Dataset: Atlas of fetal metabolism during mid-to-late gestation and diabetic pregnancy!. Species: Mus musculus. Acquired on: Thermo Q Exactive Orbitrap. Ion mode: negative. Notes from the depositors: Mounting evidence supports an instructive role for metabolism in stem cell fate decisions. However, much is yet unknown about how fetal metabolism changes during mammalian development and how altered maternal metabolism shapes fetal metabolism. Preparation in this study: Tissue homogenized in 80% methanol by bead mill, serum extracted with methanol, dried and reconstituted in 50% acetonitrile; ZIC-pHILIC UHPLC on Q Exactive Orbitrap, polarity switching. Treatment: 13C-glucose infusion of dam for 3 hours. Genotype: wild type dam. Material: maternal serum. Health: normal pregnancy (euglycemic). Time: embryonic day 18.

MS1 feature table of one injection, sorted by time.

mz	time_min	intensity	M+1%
240.889	15.86	1.2e4	-
180.957	15.92	1.5e5	-
182.898	15.92	6.1e4	-
294.910	15.92	3.6e4	-
304.919	15.92	1.5e4	-
227.915	15.92	1.1e4	-
156.950	15.92	1.1e4	-
184.988	15.98	3.2e4	-
306.896	15.98	2.5e4	-
272.018	15.98	2.2e4	-
95.004	15.98	1.8e4	-
258.947	15.98	1.5e4	-
229.950	15.98	1.5e4	-
238.890	15.98	1.4e4	-
169.086	15.98	1.2e4	-
246.929	16.04	1.5e5	14
224.914	16.04	6.0e4	-
288.894	16.04	2.6e4	-
342.871	16.04	2.2e4	-
114.950	16.04	2.1e4	-
460.841	16.04	2.1e4	-
316.892	16.04	1.9e4	-
260.922	16.04	1.8e4	-
247.911	16.04	1.8e4	-
520.807	16.04	1.4e4	-
94.991	16.10	4.7e5	-
244.905	16.10	1.0e5	-
312.901	16.10	8.0e4	-
328.878	16.10	5.9e4	-
264.907	16.10	4.7e4	-
234.944	16.10	4.7e4	-
377.981	16.10	3.3e4	-
426.853	16.10	2.4e4	-
286.921	16.10	2.1e4	-
429.836	16.10	1.9e4	-
72.968	16.10	1.7e4	-
298.939	16.10	1.4e4	-
250.919	16.15	8.5e4	-
291.894	16.15	7.3e4	-
418.864	16.15	5.3e4	-
394.848	16.15	4.7e4	-
283.905	16.15	4.3e4	-
370.871	16.15	4.0e4	-
239.928	16.15	3.8e4	-
378.872	16.15	3.3e4	-
434.840	16.15	3.3e4	-
456.832	16.15	2.9e4	-
330.879	16.15	2.7e4	-
160.948	16.15	2.5e4	-
368.867	16.15	2.3e4	-
417.974	16.15	1.5e4	-
356.883	16.21	1.2e5	-
336.887	16.21	1.0e5	-
303.901	16.21	1.0e5	-
409.865	16.21	9.2e4	-
344.875	16.21	8.9e4	-
462.847	16.21	7.8e4	-
364.871	16.21	6.9e4	-
366.884	16.21	5.8e4	-
450.840	16.21	5.6e4	-
436.843	16.21	3.5e4	-
478.856	16.21	2.9e4	-
522.803	16.21	2.9e4	-
304.900	16.21	2.3e4	-
100.994	16.27	9.6e4	-
373.884	16.27	4.1e4	-
249.148	16.27	2.9e4	-
186.112	16.27	2.7e4	-
182.946	16.32	2.7e4	-
754.078	16.38	1.3e5	-
789.400	16.38	1.2e5	-
767.410	16.38	8.7e4	-
983.667	16.38	7.8e4	-
122.930	16.44	5.0e5	-
771.739	16.44	2.6e5	-
838.053	16.44	1.3e5	-
732.089	16.44	1.2e5	-
182.935	16.44	1.1e5	-
813.729	16.44	8.4e4	-
158.943	16.44	8.4e4	-
860.043	16.44	7.9e4	-
171.138	16.44	6.6e4	-
292.908	16.44	6.4e4	-
738.753	16.50	2.9e5	-
200.956	16.50	2.8e5	-
134.984	16.50	1.9e5	-
122.956	16.50	1.8e5	-
188.919	16.50	1.7e5	-
696.773	16.50	1.5e5	-
760.748	16.50	1.5e5	-
188.904	16.50	1.5e5	-
332.899	16.50	1.2e5	-
100.977	16.50	1.2e5	-
129.090	16.50	1.0e5	-
96.976	16.50	7.6e4	-
306.920	16.50	7.0e4	-
100.957	16.56	5.3e5	-
228.839	16.56	5.1e5	-
228.971	16.56	4.6e5	-
122.962	16.56	4.4e5	-
188.931	16.56	4.3e5	-
122.947	16.56	2.7e5	-
122.984	16.56	2.6e5	-
294.769	16.56	2.6e5	-
182.987	16.56	2.5e5	-
294.962	16.56	2.4e5	-
188.901	16.56	2.4e5	-
166.899	16.56	2.3e5	-
266.928	16.56	2.3e5	-
100.981	16.56	2.3e5	-
166.981	16.56	2.2e5	-
334.734	16.56	2.0e5	-
334.966	16.56	2.0e5	-
188.972	16.56	1.9e5	-
140.932	16.56	1.9e5	-
140.959	16.56	1.9e5	-
206.869	16.56	1.8e5	-
100.998	16.56	1.8e5	-
400.959	16.56	1.7e5	-
162.903	16.56	1.7e5	-
400.655	16.56	1.7e5	-
580.310	16.56	1.7e5	-
228.977	16.56	1.7e5	-
184.899	16.56	1.6e5	-
140.996	16.56	1.5e5	-
100.969	16.56	1.5e5	-
131.966	16.56	1.4e5	-
141.022	16.56	1.4e5	-
206.983	16.56	1.3e5	-
707.766	16.56	1.3e5	-
122.977	16.56	1.1e5	-
84.989	16.56	1.1e5	-
184.996	16.56	1.0e5	-
166.926	16.56	9.4e4	-
749.758	16.56	9.2e4	-
144.994	16.56	8.8e4	-
166.985	16.56	6.2e4	-
183.982	16.61	5.4e5	-
295.404	16.61	5.2e5	-
100.972	16.61	4.8e5	-
526.825	16.61	4.8e5	-
652.786	16.61	4.7e5	-
101.011	16.61	4.2e5	-
654.785	16.61	4.0e5	-
389.876	16.61	3.9e5	-
590.812	16.61	3.8e5	-
359.890	16.61	3.7e5	-
166.932	16.61	3.3e5	-
303.908	16.61	3.3e5	-
204.969	16.61	3.2e5	-
449.858	16.61	3.2e5	-
908.703	16.61	3.0e5	-
601.803	16.61	2.8e5	-
164.976	16.61	2.7e5	-
383.887	16.61	2.7e5	-
791.736	16.61	2.4e5	-
256.926	16.61	2.4e5	-
802.738	16.61	2.2e5	-
462.866	16.61	2.2e5	-
560.314	16.61	2.0e5	-
758.750	16.61	2.0e5	-
166.963	16.61	2.0e5	-
167.014	16.61	1.9e5	-
184.939	16.61	1.9e5	-
202.951	16.61	1.8e5	-
270.978	16.61	1.8e5	-
150.961	16.61	1.8e5	-
401.083	16.61	1.6e5	-
666.277	16.61	1.5e5	58
134.970	16.61	1.5e5	-
165.013	16.61	1.4e5	-
205.964	16.61	1.4e5	-
877.703	16.61	1.4e5	-
185.034	16.61	1.4e5	-
205.005	16.61	1.4e5	-
431.866	16.61	1.4e5	-
315.400	16.61	1.4e5	-
99.041	16.61	1.3e5	-
321.913	16.61	1.3e5	-
372.891	16.61	1.3e5	-
100.979	16.61	1.2e5	-
613.295	16.61	1.2e5	-
91.637	16.61	1.2e5	-
864.715	16.61	1.2e5	-
362.890	16.61	1.2e5	-
168.971	16.61	1.2e5	-
166.962	16.61	1.1e5	-
73.726	16.61	1.1e5	-
402.882	16.61	1.0e5	-
180.959	16.61	1.0e5	-
139.992	16.61	9.7e4	-
182.896	16.61	9.3e4	-
100.217	16.61	8.4e4	-
780.757	16.61	8.3e4	-
145.020	16.61	6.2e4	-
269.958	16.61	5.8e4	-
122.961	16.66	5.5e5	-
293.919	16.66	4.6e5	-
270.941	16.66	3.6e5	-
334.874	16.66	2.7e5	-
399.882	16.66	2.7e5	-
190.953	16.66	2.6e5	-
250.939	16.66	2.5e5	-
81.989	16.66	2.5e5	-
400.779	16.66	2.4e5	-
294.888	16.66	2.3e5	-
122.959	16.66	2.3e5	-
400.950	16.66	2.3e5	-
310.934	16.66	2.2e5	-
206.979	16.66	2.2e5	-
140.958	16.66	2.1e5	-
163.013	16.66	1.6e5	-
376.905	16.66	1.5e5	-
489.851	16.66	1.5e5	-
163.992	16.66	1.4e5	-
228.905	16.66	1.2e5	-
674.794	16.66	1.2e5	-
143.031	16.66	1.1e5	-
438.863	16.66	9.5e4	-
248.996	16.66	9.2e4	-
620.781	16.71	4.1e5	-
147.961	16.71	4.1e5	-
946.658	16.71	3.6e5	-
461.835	16.71	3.5e5	-
356.373	16.71	3.1e5	-
567.798	16.71	3.0e5	-
376.369	16.71	2.4e5	-
124.000	16.71	2.4e5	-
587.794	16.71	2.3e5	-
409.355	16.71	2.3e5	-
668.760	16.71	2.2e5	-
188.949	16.71	2.0e5	-
140.994	16.71	2.0e5	-
228.956	16.71	1.9e5	-
122.972	16.71	1.9e5	-
206.938	16.71	1.6e5	-
183.023	16.71	1.5e5	-
166.935	16.71	1.4e5	-
188.924	16.71	1.4e5	-
141.020	16.71	1.4e5	-
568.830	16.71	1.3e5	-
144.928	16.71	9.8e4	-
143.990	16.71	9.1e4	-
99.005	16.71	7.6e4	-
123.001	16.76	4.5e5	-
302.889	16.76	4.3e5	-
122.982	16.76	4.3e5	-
188.867	16.76	3.9e5	-
189.005	16.76	3.8e5	-
101.010	16.76	3.5e5	-
229.020	16.76	2.9e5	-
606.786	16.76	2.3e5	-
100.989	16.76	1.3e5	-
253.905	16.81	5.2e5	-
122.952	16.81	4.6e5	-
100.996	16.81	4.2e5	-
100.974	16.81	3.9e5	-
391.841	16.81	3.7e5	-
359.869	16.81	3.6e5	-
204.901	16.81	2.4e5	-
622.759	16.81	2.3e5	-
244.804	16.81	1.6e5	-
309.892	16.81	1.5e5	-
100.991	16.81	1.3e5	-
199.955	16.81	1.2e5	-
660.715	16.87	5.4e5	-
594.744	16.87	5.2e5	-
379.832	16.87	4.5e5	-
138.922	16.87	3.0e5	-
138.959	16.87	3.0e5	-
375.843	16.87	2.9e5	-
100.958	16.87	2.8e5	-
474.804	16.87	2.7e5	-
638.734	16.87	2.6e5	-
540.776	16.87	2.3e5	-
138.896	16.87	1.9e5	-
269.900	16.87	1.5e5	-
224.921	16.87	1.2e5	-
212.957	16.87	1.2e5	-
481.806	16.87	1.1e5	-
182.865	16.87	8.8e4	-
488.806	16.92	5.6e5	-
244.930	16.92	5.1e5	-
440.800	16.92	4.1e5	-
472.831	16.92	4.1e5	-
366.867	16.92	3.4e5	-
610.717	16.92	3.3e5	-
204.902	16.92	3.2e5	-
676.689	16.92	3.1e5	-
654.707	16.92	2.9e5	-
550.742	16.92	2.8e5	-
309.871	16.92	2.8e5	-
510.787	16.92	2.7e5	-
692.663	16.92	2.7e5	-
428.804	16.92	2.6e5	-
534.768	16.92	2.4e5	-
490.778	16.92	2.4e5	-
181.946	16.92	2.4e5	-
572.723	16.92	2.3e5	-
116.952	16.92	2.1e5	-
632.725	16.92	2.0e5	-
390.848	16.92	1.8e5	-
412.830	16.92	1.8e5	-
163.935	16.92	1.4e5	-
285.874	16.92	1.2e5	-
138.962	16.92	9.2e4	-
138.928	16.92	8.9e4	-
586.699	16.97	5.2e5	-
360.834	16.97	5.0e5	-
526.762	16.97	3.8e5	-
520.727	16.97	3.3e5	-
204.942	16.97	2.8e5	-
158.949	16.97	2.8e5	-
220.923	16.97	2.7e5	-
204.989	16.97	2.5e5	-
194.906	16.97	2.4e5	-
648.699	16.97	2.3e5	-
98.947	16.97	2.3e5	-
220.896	16.97	2.2e5	-
204.878	16.97	2.2e5	-
670.682	16.97	2.2e5	-
588.697	16.97	2.1e5	-
708.637	16.97	1.9e5	-
146.985	16.97	1.8e5	-
506.751	16.97	1.8e5	-
626.691	16.97	1.7e5	-
391.817	16.97	1.7e5	-
224.882	16.97	1.4e5	-
588.762	16.97	1.4e5	-
220.801	16.97	1.2e5	-
528.760	16.97	1.2e5	-
180.950	16.97	1.1e5	-
490.804	16.97	1.0e5	-
204.831	16.97	9.5e4	-
160.895	16.97	8.8e4	-
112.960	16.97	8.3e4	-
271.877	16.97	7.7e4	-
119.000	16.97	7.2e4	-
482.733	17.03	5.0e5	-
116.991	17.03	4.7e5	-
542.735	17.03	3.8e5	-
115.974	17.03	3.6e5	-
444.778	17.03	3.5e5	-
602.673	17.03	3.4e5	-
203.907	17.03	3.3e5	-
138.957	17.03	3.2e5	-
116.953	17.03	3.0e5	-
116.962	17.03	2.7e5	-
566.715	17.03	2.7e5	-
582.689	17.03	2.1e5	-
604.735	17.03	2.0e5	-
138.935	17.03	1.9e5	-
626.716	17.03	1.9e5	-
686.655	17.03	1.8e5	-
664.673	17.03	1.8e5	-
642.691	17.03	1.8e5	-
161.002	17.03	1.6e5	-
506.777	17.03	1.6e5	-
325.845	17.03	1.5e5	-
160.941	17.03	1.4e5	-
604.671	17.03	1.4e5	-
240.895	17.03	1.4e5	-
724.610	17.03	1.3e5	-
280.849	17.03	1.2e5	-
544.734	17.03	1.2e5	-
198.977	17.03	1.2e5	-
522.725	17.03	1.2e5	-
216.930	17.03	1.1e5	-
642.665	17.03	1.0e5	-
346.820	17.03	9.6e4	-
183.028	17.03	8.6e4	-
301.847	17.03	6.9e4	-
520.753	17.08	5.5e5	-
116.944	17.08	5.2e5	-
285.853	17.08	4.5e5	-
580.691	17.08	4.2e5	-
256.869	17.08	3.2e5	-
116.953	17.08	3.2e5	-
460.752	17.08	3.1e5	-
360.860	17.08	2.6e5	-
376.808	17.08	2.6e5	-
558.709	17.08	2.5e5	-
522.752	17.08	2.2e5	-
498.707	17.08	2.2e5	-
220.920	17.08	1.9e5	-
301.827	17.08	1.8e5	-
618.647	17.08	1.7e5	-
220.877	17.08	1.7e5	-
116.967	17.08	1.6e5	-
72.985	17.08	1.6e5	-
72.961	17.08	1.6e5	-
116.949	17.08	1.5e5	-
384.840	17.08	1.4e5	-
198.873	17.08	1.4e5	-
680.647	17.08	1.3e5	-
236.819	17.08	1.3e5	-
702.629	17.08	1.3e5	-
341.819	17.08	1.3e5	-
159.005	17.08	1.2e5	-
154.893	17.08	1.2e5	-
